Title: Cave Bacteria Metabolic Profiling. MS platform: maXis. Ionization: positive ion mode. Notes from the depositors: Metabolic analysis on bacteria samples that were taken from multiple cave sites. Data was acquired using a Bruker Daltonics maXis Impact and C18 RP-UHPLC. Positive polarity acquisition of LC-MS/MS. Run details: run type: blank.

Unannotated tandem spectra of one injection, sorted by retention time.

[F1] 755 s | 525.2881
ProductMz rel. int.
 140.8938         9
 143.8776        10
 195.1212        10
 229.0776        10
 276.9182         9
 280.0996         9
 308.9583        11
 343.9636        10
 359.3276        10
 364.0341        10
 422.4797         9
 441.3499        10
 444.7977         9
 525.2872       100

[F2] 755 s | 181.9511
ProductMz rel. int.
  97.9679       100
  98.9754        17
 105.0343        22
 113.9630        31
 116.9695        25
 118.9384        17
 119.9573        13
 126.9657        20
 133.9756        12
 139.0524        13
 141.9590        35
 146.9651        11
 149.9976        12
 150.9681        13

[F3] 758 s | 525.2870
ProductMz rel. int.
  97.0845        15
 193.1104        12
 211.1487        11
 215.9783        17
 295.0992        14
 355.1908        16
 356.7133        13
 388.8994        13
 413.8784        12
 416.9576        13
 423.2563        12
 435.0000        13
 446.0265        12
 525.2878       100

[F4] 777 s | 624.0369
ProductMz rel. int.
 475.9961         4
 477.9921         6
 540.0059        17
 541.0113         3
 558.0133        10
 622.0281       100
 624.0347         3

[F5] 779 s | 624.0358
ProductMz rel. int.
 290.9273         3
 413.9745         3
 475.9898         4
 477.9935         8
 540.0079        12
 558.0168         4
 622.0294       100
 624.0354         4

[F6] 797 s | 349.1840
ProductMz rel. int.
 105.0424        13
 152.1035        11
 161.0621        12
 221.0826        14
 231.1250        12
 244.9177        12
 250.9396        13
 265.1236        13
 285.0916        32
 296.6791        11
 305.0435        15
 308.8639        12
 331.8763        13
 349.1831       100

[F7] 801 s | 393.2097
ProductMz rel. int.
 138.9867         5
 159.1029         5
 183.0413         5
 197.1338         7
 281.8621         4
 285.0880        10
 309.1524        11
 311.1643        10
 319.9251         5
 327.1674         6
 329.1774        14
 344.8525         7
 354.2437         5
 393.2089       100

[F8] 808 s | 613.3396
ProductMz rel. int.
 110.0701         8
 158.9875         6
 172.0975        11
 211.1389         6
 270.1051         7
 324.6947         6
 340.1583         7
 359.8513         7
 384.1746         6
 403.8543         6
 426.2347         7
 473.9435         6
 611.3151         9
 613.3398       100

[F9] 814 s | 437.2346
ProductMz rel. int.
 101.9925        12
 140.0313        17
 158.1014        13
 159.0325        13
 173.1039        17
 208.8918        13
 211.1417        16
 268.1661        12
 285.1568        13
 307.8303        12
 317.9034        13
 338.1812        12
 415.8702        12
 437.2338       100

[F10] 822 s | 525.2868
ProductMz rel. int.
 107.0567        10
 135.1192         9
 146.0459        10
 163.0257         9
 198.8960         9
 213.0990         8
 218.1750         9
 296.9668         9
 313.9959         8
 351.1751         8
 384.8219         9
 405.0098         9
 510.8791        10
 525.2895       100

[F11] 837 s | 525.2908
ProductMz rel. int.
  97.0669         8
 158.0815        12
 165.0495         8
 200.0526         7
 205.0201         7
 216.1449         8
 249.1160         8
 254.1040        13
 299.0392         7
 321.2402         7
 392.7939         8
 404.9256         8
 432.5160         8
 525.2859       100

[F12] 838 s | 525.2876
ProductMz rel. int.
 128.9569        11
 152.0543         8
 244.1248         9
 254.1044        10
 261.0323         8
 278.1829         9
 327.0768         8
 345.0257         8
 350.1808        10
 389.1173        10
 432.8466         9
 458.1944        11
 504.1123        10
 525.2877       100

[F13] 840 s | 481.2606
ProductMz rel. int.
 172.0922        26
 184.9555        11
 225.0695        12
 229.1195        11
 231.0915        11
 233.9984        11
 241.9525        12
 254.1012        15
 267.0995        12
 323.0811        12
 432.6978        12
 447.8207        12
 478.2632        11
 481.2621       100

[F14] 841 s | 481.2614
ProductMz rel. int.
 141.1085         8
 149.1102         8
 186.1117        14
 197.1198         9
 237.0683         9
 249.1187         9
 254.1018        11
 256.9070         9
 265.2155         9
 274.9831         9
 337.3558        11
 347.9527         9
 354.9398         9
 481.2616       100

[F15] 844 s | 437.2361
ProductMz rel. int.
 149.1297        11
 164.9268        11
 165.0113        13
 167.9969        13
 195.0434        11
 197.1245        12
 212.0969        12
 240.1073        12
 241.0322        11
 256.0158        11
 355.2021        11
 393.2118        11
 407.2531        11
 437.2372       100

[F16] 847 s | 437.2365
ProductMz rel. int.
  97.9700         9
 172.0991        25
 181.0540        10
 194.1174        10
 226.0671        11
 226.8747        10
 229.0898        11
 234.0718         9
 276.0722        10
 285.0886        12
 316.9760        10
 317.0291        11
 348.1978        10
 437.2362       100

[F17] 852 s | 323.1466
ProductMz rel. int.
 164.9373        11
 179.1146        10
 198.1315        12
 202.0539        10
 241.1279        10
 245.9953        16
 251.0687        13
 251.1243        52
 251.1727        10
 260.9983        11
 277.1564        12
 289.1032        10
 294.0929        11
 323.1459       100

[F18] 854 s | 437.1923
ProductMz rel. int.
 145.0171        18
 152.0347        22
 163.0865        22
 164.8096        21
 201.1337        21
 209.0472        22
 209.1018        21
 212.0903        23
 215.0219        20
 227.1410        20
 249.1143        23
 277.1662        21
 435.2156        21
 437.1933       100

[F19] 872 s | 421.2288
ProductMz rel. int.
 108.0961        82
 149.0233        94
 172.0909        73
 185.1130        80
 194.0901        91
 202.1024        86
 254.1022        80
 279.2226        82
 287.1570        78
 293.0446        76
 322.1405       100
 331.7649        75
 371.2690        73
 374.2971        78

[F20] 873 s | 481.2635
ProductMz rel. int.
 113.0686         8
 172.0991        14
 213.1111         8
 226.1451         8
 247.1726         9
 253.8772         8
 291.0878        11
 317.1429         8
 324.2158         8
 365.9907         8
 381.0728         8
 387.2441         8
 440.6537         8
 481.2658       100

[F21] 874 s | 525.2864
ProductMz rel. int.
 123.1197        10
 171.0981        10
 172.0946        18
 180.1514         9
 184.0165        10
 185.8900        10
 240.0740        10
 247.2476        11
 249.1134        13
 315.1899        11
 326.1120        10
 335.1369        10
 377.0904        10
 525.2884       100

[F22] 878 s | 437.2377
ProductMz rel. int.
 121.1033         8
 127.1130         8
 159.0783         7
 174.1119        10
 177.1228        10
 179.0300         8
 184.8859        14
 185.0130         7
 186.9676         8
 204.0258         9
 252.0752         8
 301.1368         9
 309.1443         8
 437.2379       100

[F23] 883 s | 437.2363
ProductMz rel. int.
 130.0861         8
 144.1117         7
 161.1305         8
 189.0087         8
 195.0965         7
 221.1540         7
 233.0757        10
 291.1149         8
 311.1464         8
 339.1298         7
 371.2190         7
 373.3169         7
 426.3958         7
 437.2355       100

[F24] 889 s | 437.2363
ProductMz rel. int.
 107.0795         8
 121.0310         8
 198.1010         8
 212.0892         8
 232.1085         8
 240.0892         7
 242.0428         8
 245.1421         8
 252.8846        10
 264.8892         8
 297.1214         7
 419.9268         7
 435.2638         7
 437.2350       100

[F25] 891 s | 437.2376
ProductMz rel. int.
 184.8873         6
 196.0638         7
 209.0102         7
 222.8272         8
 317.2382         6
 318.2374         7
 338.9246         6
 345.2001         7
 361.3811         6
 382.2608         7
 393.2991         6
 434.3280         9
 435.2341         8
 437.2365       100

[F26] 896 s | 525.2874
ProductMz rel. int.
 113.0622         7
 151.1513         9
 172.0950        11
 176.0370         7
 190.8982        12
 215.0655         7
 215.1471         7
 240.0831        11
 354.0162         7
 361.2601         7
 382.8209         7
 503.5739         8
 523.2593        12
 525.2913       100

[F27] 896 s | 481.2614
ProductMz rel. int.
 121.1076         8
 123.1175         8
 153.0663         7
 172.0986        12
 188.8202         7
 207.1723         7
 226.9469         7
 231.1496         7
 240.0801         7
 254.1005         7
 337.2508         7
 343.2236        10
 479.2261         7
 481.2639       100

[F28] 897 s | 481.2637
ProductMz rel. int.
  95.1050         6
 123.1132         6
 158.0813        14
 167.1429         6
 201.1736         5
 251.1636         8
 276.9253         6
 284.8071         6
 337.1727         6
 433.2904         5
 437.1720         5
 478.2514         5
 479.2468         7
 481.2629       100

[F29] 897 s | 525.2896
ProductMz rel. int.
 147.1171         6
 158.0793         6
 174.0986         6
 184.8889        12
 217.0835         6
 249.0919         6
 292.2011         6
 355.1877         6
 414.7736         6
 417.3808         6
 443.7928         6
 501.4349         6
 523.3420         8
 525.2891       100

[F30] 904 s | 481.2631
ProductMz rel. int.
  93.0709         8
 124.0124         8
 140.9908         8
 143.0898         8
 158.0769         8
 182.1070         9
 182.8911        11
 195.2132         8
 219.2044         9
 234.9763         9
 257.0703         8
 301.0785         9
 356.4253         8
 481.2640       100

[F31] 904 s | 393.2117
ProductMz rel. int.
 100.0807        10
 120.9896         8
 137.1023        10
 158.9854        10
 164.1498         8
 167.0377         8
 184.8934        12
 186.1123         9
 252.1319        10
 254.1014        18
 296.3443        11
 310.1585        10
 391.2719        12
 393.2097       100

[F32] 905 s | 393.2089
ProductMz rel. int.
 137.0967         9
 147.0088         8
 149.0255        18
 160.0877         8
 172.1004        13
 184.8878        22
 207.1495         8
 247.9608         8
 302.1591         8
 323.2609         9
 353.0708         8
 391.1658        10
 391.1933        12
 393.2104       100

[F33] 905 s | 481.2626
ProductMz rel. int.
  94.0746         6
  95.0857         6
 109.1018         6
 136.0917         8
 177.1121         6
 184.8890         6
 202.9171         6
 281.0591         6
 293.7256         7
 342.8442         6
 407.1819         6
 417.4623         6
 443.2280         6
 481.2624       100

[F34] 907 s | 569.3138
ProductMz rel. int.
 149.0912         8
 174.0147         9
 175.9500         8
 184.8886        15
 200.8693         9
 225.1060         9
 226.8721         9
 226.9544        10
 275.2376         8
 284.8207        12
 311.2946         8
 362.8638         8
 421.9131         8
 569.3111       100

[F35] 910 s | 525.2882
ProductMz rel. int.
 127.1532         5
 172.0975         6
 184.8864         7
 185.8926         5
 218.0462         5
 291.1555         5
 293.2010         5
 320.8635         5
 346.7976         6
 392.2829         5
 520.3996         6
 522.6012        10
 523.2603         8
 525.2885       100

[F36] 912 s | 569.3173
ProductMz rel. int.
  98.0685        11
 173.1008        11
 188.8886        12
 201.0581        11
 207.9656        12
 245.0054        12
 269.2227        11
 284.3043        12
 284.8093        14
 335.1042        13
 337.1049        11
 419.3855        11
 461.6874        12
 569.3163       100

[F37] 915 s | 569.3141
ProductMz rel. int.
 118.9711        10
 119.0882        10
 158.9753         9
 177.1120        13
 184.8875        15
 226.9505        11
 271.1241        10
 290.8943         9
 310.3193        10
 346.8001        19
 346.8864        10
 363.8526        10
 567.3143         9
 569.3176       100

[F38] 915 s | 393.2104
ProductMz rel. int.
 126.9807        13
 132.9882        10
 138.9494        10
 139.1135        10
 149.0231         8
 151.0074         8
 158.9959        11
 172.0953        13
 182.8964        11
 307.1271        13
 324.3194         9
 346.8900         9
 353.6945         9
 393.2116       100

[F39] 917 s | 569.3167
ProductMz rel. int.
  97.0769        10
 133.0845         9
 175.1493        10
 184.8908        13
 185.0858        10
 185.8926         9
 221.1391         9
 226.9472        10
 268.8249         9
 290.9419         9
 293.1976        11
 346.7959        14
 567.3015        14
 569.3174       100

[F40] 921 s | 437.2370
ProductMz rel. int.
 181.1558         6
 182.8963         6
 184.8909        26
 185.8902        10
 252.8755         6
 254.1018         7
 303.1270         6
 307.0190         6
 322.6532         7
 332.9567         7
 373.8583         6
 412.3278         6
 435.2187         6
 437.2355       100

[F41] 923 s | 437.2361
ProductMz rel. int.
 158.0806         9
 158.9727         7
 174.0014         7
 184.8920        15
 249.1450         6
 253.8719         6
 253.9053         6
 254.0986         7
 302.1482         8
 303.1199        10
 331.1798         6
 435.2287         6
 435.3158         7
 437.2357       100

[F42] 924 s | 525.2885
ProductMz rel. int.
  95.0875         7
  99.0453         8
 128.0874         7
 161.0270         9
 167.0787         7
 184.8876         7
 184.9884         8
 218.9159         7
 252.8961         7
 282.9249         7
 375.3821         7
 522.5985         7
 523.2646         7
 525.2888       100

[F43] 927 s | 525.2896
ProductMz rel. int.
 109.1131         9
 129.0317        10
 139.9235        14
 145.9717        10
 172.0979        17
 217.9875         9
 303.1097        11
 305.9299         9
 389.9084         9
 456.7798        10
 482.2824        12
 484.9255         9
 523.2668        13
 525.2906       100

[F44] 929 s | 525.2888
ProductMz rel. int.
 143.1372         8
 145.9524         9
 158.0842         7
 171.0251         7
 172.0978         7
 184.8895        11
 212.0935         7
 239.9659         7
 240.0922         8
 308.1869         7
 313.1726         8
 320.8775         8
 523.2630         9
 525.2878       100

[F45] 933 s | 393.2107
ProductMz rel. int.
  95.1009        13
 101.0612        12
 150.0251        12
 173.0114        14
 214.9863        11
 215.8790        12
 215.8995        11
 235.0000        12
 254.1045        11
 281.0983        11
 290.1822        12
 292.1563        12
 302.1789        12
 393.2087       100

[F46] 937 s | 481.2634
ProductMz rel. int.
 142.9492         7
 158.9650         6
 166.9781         7
 174.9885         7
 254.0956        12
 276.8883         6
 308.8323         6
 326.1254         7
 333.1702         6
 439.3308         6
 441.3747         6
 451.4585         8
 466.5509         7
 481.2615       100

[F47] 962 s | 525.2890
ProductMz rel. int.
 204.9405        10
 226.8947        12
 236.0282        11
 302.8117         9
 355.1964         9
 383.9099        12
 408.7227        10
 413.8059        10
 438.1693        10
 455.7686        10
 476.6783         9
 477.2406        10
 484.7935        11
 525.2875       100

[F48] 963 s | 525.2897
ProductMz rel. int.
 229.0504        10
 248.8985        14
 267.1061        10
 294.1404         9
 301.1431        11
 312.8661        10
 326.3372         9
 360.3039        10
 360.4284        10
 367.7334        10
 396.3357        10
 459.1184        10
 504.6929        10
 525.2877       100

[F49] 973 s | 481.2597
ProductMz rel. int.
 158.9249        22
 174.8939        13
 186.9208        20
 214.9206        18
 230.8876        31
 232.9272        29
 248.9050        43
 250.9353        12
 346.4121        13
 360.4098        12
 416.8158        13
 417.3923        14
 443.1683        13
 481.2612       100

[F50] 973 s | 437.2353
ProductMz rel. int.
 173.1318        15
 176.9398        13
 194.9435        16
 200.9489        14
 214.9164        18
 232.9260        30
 248.9023        17
 276.8514        15
 288.9139        14
 312.9647        14
 347.2154        14
 353.0064        14
 398.8568        21
 437.2373       100

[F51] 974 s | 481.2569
ProductMz rel. int.
  48.0398        16
 172.0968        21
 188.9208        22
 214.9195        25
 232.9255        48
 246.8564        16
 248.9017        19
 250.9418        21
 322.0959        17
 326.3552        15
 328.0236        15
 440.7109        20
 443.1611        17
 481.2593       100

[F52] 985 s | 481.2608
ProductMz rel. int.
 169.1323        13
 203.1005        12
 208.0367        13
 248.9038        20
 268.1239        15
 270.1065        13
 314.2000        12
 315.8653        12
 363.8328        13
 394.1423        14
 423.7839        12
 424.8527        12
 450.9263        14
 481.2637       100

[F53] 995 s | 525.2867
ProductMz rel. int.
 182.9874        12
 204.0848        12
 220.9111        12
 232.9325        12
 247.1126        12
 327.0846        12
 340.0777        13
 374.0423        12
 379.8582        12
 405.9022        13
 450.9688        14
 520.5844        13
 521.4782        14
 525.2869       100

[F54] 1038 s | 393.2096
ProductMz rel. int.
 201.0196         5
 211.1361         5
 248.1542         4
 257.0782         6
 307.1316         4
 308.1414         4
 310.8197         8
 311.0678         8
 311.1660         6
 327.1604        10
 329.1773        13
 339.9238         4
 345.1958         5
 393.2092       100

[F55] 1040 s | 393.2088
ProductMz rel. int.
 130.0926         7
 168.0896         6
 251.0874         6
 251.8377         6
 280.9017         6
 285.0859        10
 295.0650         8
 307.1333        10
 309.8566         7
 311.1689         9
 322.0887         6
 327.1666         7
 386.2579         7
 393.2080       100

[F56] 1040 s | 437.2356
ProductMz rel. int.
 150.0559         7
 157.9890         6
 158.0764        11
 165.9727         7
 192.9170         6
 229.0594         6
 243.0701         6
 274.9533         6
 296.1895         6
 310.8091         7
 316.8871         6
 381.1571         6
 411.4919         6
 437.2340       100

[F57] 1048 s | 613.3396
ProductMz rel. int.
 133.0658         7
 186.1143         8
 321.1724         8
 323.1133         7
 346.0493         8
 347.0595         7
 347.3669         7
 459.3185         8
 460.2519         8
 513.9789         7
 518.3821         8
 521.9410         7
 528.8254         7
 613.3383       100

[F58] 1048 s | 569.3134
ProductMz rel. int.
 129.0991         6
 132.1022         5
 169.0961         6
 172.1021         5
 217.0869         6
 254.1044         7
 334.8593         6
 458.3306         5
 466.3145         6
 500.5927         6
 503.8892         7
 560.4414         5
 561.9474         5
 569.3130       100

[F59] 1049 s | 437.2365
ProductMz rel. int.
 129.1014        13
 146.8396        10
 167.0808        11
 188.0175        12
 226.8535        10
 250.1465        10
 255.1068        10
 292.9892        10
 311.1666        15
 316.1268        11
 350.1586         9
 354.4118        10
 428.7539        11
 437.2355       100

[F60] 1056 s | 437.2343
ProductMz rel. int.
 100.0844        13
 110.0722        11
 115.0873        11
 149.0932        12
 159.0151        11
 168.0535        11
 185.1187        13
 223.0909        11
 225.0219        12
 227.9656        11
 235.9639        11
 311.8789        13
 379.8698        10
 437.2351       100

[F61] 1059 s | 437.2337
ProductMz rel. int.
 129.1037        13
 148.9258        12
 158.0797        10
 179.0028        10
 179.0294        12
 219.8605        11
 253.0156        11
 290.9005        10
 319.0209        10
 330.8665        13
 343.4031        13
 365.2180        11
 372.9895        11
 437.2374       100

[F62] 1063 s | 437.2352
ProductMz rel. int.
 110.0759        11
 128.9839        20
 156.0783        12
 175.0067        12
 209.0671        12
 251.9164        11
 278.9360        11
 294.9249        12
 295.2390        15
 304.8209        11
 318.8255        12
 322.9810        11
 362.8929        11
 437.2366       100

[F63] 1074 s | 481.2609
ProductMz rel. int.
 172.0955        13
 173.1056        12
 186.1070        19
 248.1605        12
 248.8988        12
 251.1158        11
 251.9576        14
 274.9270        11
 286.9541        10
 308.0259        11
 325.2071        10
 370.1503        10
 445.0532        10
 481.2611       100

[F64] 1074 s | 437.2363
ProductMz rel. int.
 152.0127         9
 177.0481        10
 205.0116        10
 214.9076        10
 219.1008        14
 238.1093        10
 239.9255        10
 243.1507        10
 271.0450         9
 333.8345         9
 341.8542        10
 386.9693         9
 393.1683        10
 437.2368       100

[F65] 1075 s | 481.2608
ProductMz rel. int.
 159.0427         6
 170.1085         8
 172.0961        13
 175.9813         7
 247.8413         7
 248.9033         8
 269.0558         7
 286.9879         7
 292.1429         6
 308.1726         7
 323.9038         7
 389.7548         7
 398.2219         7
 481.2624       100

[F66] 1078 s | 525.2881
ProductMz rel. int.
 206.0833         9
 228.0979         9
 250.9617         9
 265.9706         9
 268.8701         9
 281.0319        10
 294.8434        10
 301.0882         9
 310.1439         9
 408.2487         9
 453.3827         9
 504.9747         9
 523.2617        13
 525.2896       100

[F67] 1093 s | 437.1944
ProductMz rel. int.
 100.9355        12
 119.0881        10
 130.0952        11
 140.0716        11
 158.0892        12
 213.1128        21
 298.0539         9
 303.1218        12
 304.1140        10
 316.1166        10
 341.1531         9
 347.1306        10
 357.0143         9
 437.1955       100

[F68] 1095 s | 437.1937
ProductMz rel. int.
 113.9622        35
 127.0500        27
 130.0884        27
 176.9875        25
 184.9801        22
 212.0864        24
 241.0231        20
 241.1373        21
 249.0414        20
 259.1296        21
 303.9164        20
 316.1837        21
 373.1512        22
 437.1942       100

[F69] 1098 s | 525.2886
ProductMz rel. int.
  70.1011         7
 122.9432         6
 164.9279         6
 165.0907         8
 172.0969        16
 295.1372         8
 295.2397         7
 301.1263         7
 319.0711         6
 333.2070         7
 353.2047         7
 465.2301         7
 508.2411         7
 525.2917       100

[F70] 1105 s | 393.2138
ProductMz rel. int.
 133.0041        10
 152.1182        12
 172.0995        10
 186.1092        12
 308.2006        10
 310.1790        11
 319.0710        11
 347.2637        10
 348.3499        13
 349.1815        13
 357.2104        10
 391.2456        16
 391.2751        12
 393.2091       100

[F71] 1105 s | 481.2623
ProductMz rel. int.
 133.0959         8
 172.0977        18
 179.1041         9
 184.8937        10
 193.0140         9
 194.1839         8
 277.1798         8
 281.8057         9
 283.2691         9
 339.1953         8
 372.7943         9
 417.2464        10
 440.7741         9
 481.2614       100

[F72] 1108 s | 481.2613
ProductMz rel. int.
 162.9014         8
 185.1910         8
 195.0851         8
 218.0988         8
 251.2106         9
 254.1029        10
 255.0944         9
 263.1899         7
 295.0790         8
 315.1890        13
 339.1841         7
 424.2921         8
 479.2480         7
 481.2631       100

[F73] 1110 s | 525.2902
ProductMz rel. int.
 111.1134        10
 135.0916        10
 142.9443         8
 156.0638        12
 172.0971        14
 184.8937        17
 187.0406         9
 212.0891         9
 240.0780         9
 243.1883         8
 301.1436        11
 323.1711         9
 523.4826         9
 525.2886       100

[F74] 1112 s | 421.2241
ProductMz rel. int.
 137.0975         9
 149.0231        14
 158.0867        11
 175.1492         9
 184.9911         9
 236.1415         9
 249.1859         9
 281.2088        10
 281.2455        10
 306.8205         9
 359.1472         9
 377.2315         9
 382.4201        11
 421.2227       100

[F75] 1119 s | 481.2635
ProductMz rel. int.
  95.0894         9
 158.0942         9
 158.9683         7
 172.0978         8
 212.0870         7
 214.1655         9
 243.0830         9
 275.1616         7
 313.2535         7
 343.2243         7
 345.2372        12
 346.2386         8
 479.2462        10
 481.2625       100

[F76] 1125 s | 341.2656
ProductMz rel. int.
  99.0788        10
 105.0710        11
 139.1110        11
 151.1538         9
 184.8909         9
 199.1148         9
 271.1697         8
 275.2636         8
 285.2531         9
 307.2696        12
 321.2228        11
 326.2909         9
 339.1758         8
 341.2663       100

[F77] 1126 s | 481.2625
ProductMz rel. int.
 135.1192         6
 136.0845         6
 164.9297         6
 193.8488         8
 205.0061         6
 254.0992        13
 278.2928         6
 299.9029         6
 301.2125         7
 341.2373         6
 382.1284         6
 479.2973         6
 479.3271         7
 481.2660       100

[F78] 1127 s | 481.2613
ProductMz rel. int.
  95.0874         7
 125.1036         6
 172.0958        12
 173.1318         7
 184.8866        10
 197.1254         6
 198.0699         6
 225.2189         6
 343.2119        15
 390.0059         6
 392.7429         6
 425.3079         6
 473.7965         6
 481.2603       100

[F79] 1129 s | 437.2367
ProductMz rel. int.
 111.0630         9
 158.0815         9
 172.0853         9
 184.8869        16
 243.1136         9
 258.0681        12
 262.0462         9
 298.1050        10
 303.1923        10
 343.2560         9
 351.6889         9
 421.3121        10
 435.2765        12
 437.2355       100

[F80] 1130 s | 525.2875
ProductMz rel. int.
 171.1212         7
 181.0647         8
 190.8977         8
 196.1694         9
 226.0700         7
 228.1309         7
 258.9248         8
 286.9678         7
 357.1906         7
 386.2895         7
 481.3814         7
 523.2648        11
 523.5963         9
 525.2878       100

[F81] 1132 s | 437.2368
ProductMz rel. int.
 133.0889        10
 156.0860         8
 165.1646         8
 173.1319         9
 189.1560         8
 238.1555         8
 268.1047        12
 281.0819         8
 315.2406        10
 361.2972         8
 394.4269         8
 395.2920         8
 435.3002         9
 437.2354       100

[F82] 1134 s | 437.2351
ProductMz rel. int.
  99.0946        11
 135.1215         9
 175.1148        11
 180.0896        10
 181.0993        11
 193.1546        11
 197.1589         9
 249.1950        11
 252.8704        10
 257.7808        10
 267.1049        10
 303.1750        11
 419.7509        11
 437.2340       100

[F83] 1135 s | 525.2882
ProductMz rel. int.
 125.0903        11
 125.1304        11
 146.9000        13
 149.1030        13
 184.8905        20
 208.1000        12
 233.1451        11
 319.2592        11
 327.8438        16
 363.2912        13
 399.7904        12
 403.0481        14
 522.5900        23
 525.2875       100

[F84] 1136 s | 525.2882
ProductMz rel. int.
  95.0836         8
 104.9916         7
 109.0943         8
 123.0777         8
 135.0038         8
 225.1803         8
 262.9514         8
 295.7625         8
 301.1367        11
 301.1781         8
 356.1621         8
 507.3586         7
 522.5994        18
 525.2892       100

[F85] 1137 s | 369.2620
ProductMz rel. int.
 123.1151        15
 147.0881         9
 157.1110         9
 172.1004         9
 183.1006         9
 184.8856        12
 233.1908        10
 235.2229        12
 257.1017        11
 279.2421        10
 321.2834        10
 324.2010         9
 367.2081         9
 369.2600       100

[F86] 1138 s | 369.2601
ProductMz rel. int.
 109.1006        10
 131.0877        11
 153.0980        13
 184.8906        20
 185.8869        10
 187.1683        13
 237.2208        12
 260.1353        10
 287.8272        11
 289.3265        11
 310.1718        10
 324.2582        11
 351.2982        11
 369.2612       100

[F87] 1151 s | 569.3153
ProductMz rel. int.
 130.9307        12
 147.1145        10
 154.1278        11
 182.1174        10
 184.8854        14
 216.0604        10
 269.8619        10
 284.8133        10
 296.9566        10
 311.3669        11
 338.1964        10
 369.7836        10
 437.2421        11
 569.3143       100

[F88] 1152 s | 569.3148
ProductMz rel. int.
 113.0959        10
 184.8909        15
 226.9496        11
 242.8428        11
 271.1403        10
 285.8175        12
 343.0317        11
 460.0907        11
 469.3164        11
 519.0848        10
 522.2054        10
 523.4053        10
 566.6619        11
 569.3173       100

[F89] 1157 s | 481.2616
ProductMz rel. int.
 113.1340         7
 158.0789         7
 166.1728         6
 172.0968        13
 184.8903        10
 197.9722         8
 226.0701         8
 243.0240         7
 254.1335         6
 256.2610         7
 293.2791         7
 305.9645         7
 398.2302         6
 481.2617       100

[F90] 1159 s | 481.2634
ProductMz rel. int.
 135.1216        13
 167.1145        10
 172.1003         9
 181.0219        10
 184.8861        12
 207.2051        11
 236.0467         9
 254.1053        11
 263.1577        10
 333.1198         9
 396.2333         9
 433.4100        10
 461.8234         9
 481.2625       100

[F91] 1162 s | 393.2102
ProductMz rel. int.
 101.0654        10
 134.0967        13
 143.0025        12
 166.9245        10
 170.9939         9
 174.9861        10
 179.0350         9
 184.8905        13
 209.0820        13
 215.8853        11
 228.8914        12
 321.3085        10
 349.2358         9
 393.2072       100
